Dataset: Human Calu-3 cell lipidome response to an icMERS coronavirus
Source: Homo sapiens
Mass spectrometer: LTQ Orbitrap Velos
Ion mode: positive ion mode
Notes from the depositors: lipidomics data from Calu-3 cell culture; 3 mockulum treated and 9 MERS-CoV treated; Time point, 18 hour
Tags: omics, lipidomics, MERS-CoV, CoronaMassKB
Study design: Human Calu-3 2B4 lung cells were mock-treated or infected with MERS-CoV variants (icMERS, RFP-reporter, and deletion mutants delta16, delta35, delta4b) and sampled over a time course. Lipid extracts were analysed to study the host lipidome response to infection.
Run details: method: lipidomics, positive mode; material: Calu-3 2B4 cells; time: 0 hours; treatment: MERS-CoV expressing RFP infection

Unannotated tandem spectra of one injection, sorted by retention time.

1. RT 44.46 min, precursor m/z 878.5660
m/e	286.9481	366.2984	512.3879	579.4963	594.3777	597.1441	717.5782	791.5908	793.6224	819.6392	820.6353	836.4571	860.8897	861.6722
I	1.00	0.05	0.05	0.04	0.05	0.06	0.06	0.06	0.05	0.06	0.05	0.07	0.13	0.06

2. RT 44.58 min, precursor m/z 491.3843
m/e	270.1800	297.2248	339.2448	351.9988	363.4037	377.4124	403.4005	417.5132	431.4598	445.7448	473.4521	474.3866	475.1065	483.2303
I	0.07	0.06	0.05	0.04	0.05	0.07	0.06	0.06	0.13	0.09	1.00	0.18	0.04	0.11

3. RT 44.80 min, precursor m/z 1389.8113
m/e	506.5452	806.4668	857.6469	988.6055	1063.4481	1087.7030	1227.8248	1304.8578	1320.2711	1329.6556	1372.0514
I	0.13	0.18	0.08	0.17	0.40	0.04	0.25	0.08	0.28	0.11	1.00

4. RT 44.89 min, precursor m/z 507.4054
m/e	225.0414	252.2667	253.0883	351.2189	353.1512	405.3241	447.4401	448.2818	449.2945	450.4460	462.5265	471.4934	489.4896	490.5171
I	0.08	0.08	0.08	0.06	0.05	0.06	0.14	0.05	0.10	0.05	0.07	0.11	1.00	0.15

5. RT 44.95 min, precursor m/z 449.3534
m/e	85.0568	86.0412	99.0224	100.0127	141.0686	142.0659	143.0938	289.1207	290.1614	291.1573	307.2183	308.2157	309.2076	431.4736
I	0.43	0.22	0.27	0.14	1.00	0.79	0.21	0.30	0.49	0.70	0.16	0.82	0.86	0.23

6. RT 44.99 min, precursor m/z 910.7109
m/e	283.0315	285.1497	309.2658	533.4529	626.8339	628.9047	648.7026	649.6427	650.5875	728.5421	849.6631	880.5025	892.4707	902.9408
I	0.34	0.21	0.15	0.13	0.27	0.14	0.33	0.58	1.00	0.15	0.15	0.19	0.28	0.16

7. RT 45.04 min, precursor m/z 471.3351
m/e	171.0052	329.1724	330.1755	331.1785	471.3348
I	0.01	0.06	0.14	0.05	1.00

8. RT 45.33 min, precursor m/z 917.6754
m/e	469.3834	470.3770	471.3740
I	0.58	1.00	0.51

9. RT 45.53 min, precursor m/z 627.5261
m/e	269.3096	270.1509	271.2158	314.3322	339.2884	340.2825	341.2807	370.4178	469.2852	569.4659	583.4197	585.3190	609.4791	610.2954
I	0.04	0.06	0.05	0.16	0.36	1.00	0.74	0.04	0.05	0.06	0.04	0.05	0.11	0.04

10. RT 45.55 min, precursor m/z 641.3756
m/e	195.1090	341.1980	469.4324	495.5776	517.5386	518.3770	521.6832	539.5707	581.4949	585.0409	605.7238	622.9052	623.5620	624.6315
I	0.23	0.17	0.25	0.17	0.96	0.11	0.10	0.11	0.21	0.13	0.20	0.21	1.00	0.89

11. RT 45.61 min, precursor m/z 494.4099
m/e	439.3300	448.3999	449.4253	476.5722	477.4725
I	0.06	0.25	1.00	0.11	0.08

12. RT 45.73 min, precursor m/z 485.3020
m/e	195.1339	329.2538	359.2548	366.0118	397.2732	401.2542	411.3740	425.5011	427.3630	429.3610	441.4302	449.4163	467.4404	468.3833
I	0.11	0.09	0.07	0.06	0.08	0.10	0.06	0.07	0.05	0.07	0.05	0.11	1.00	0.40
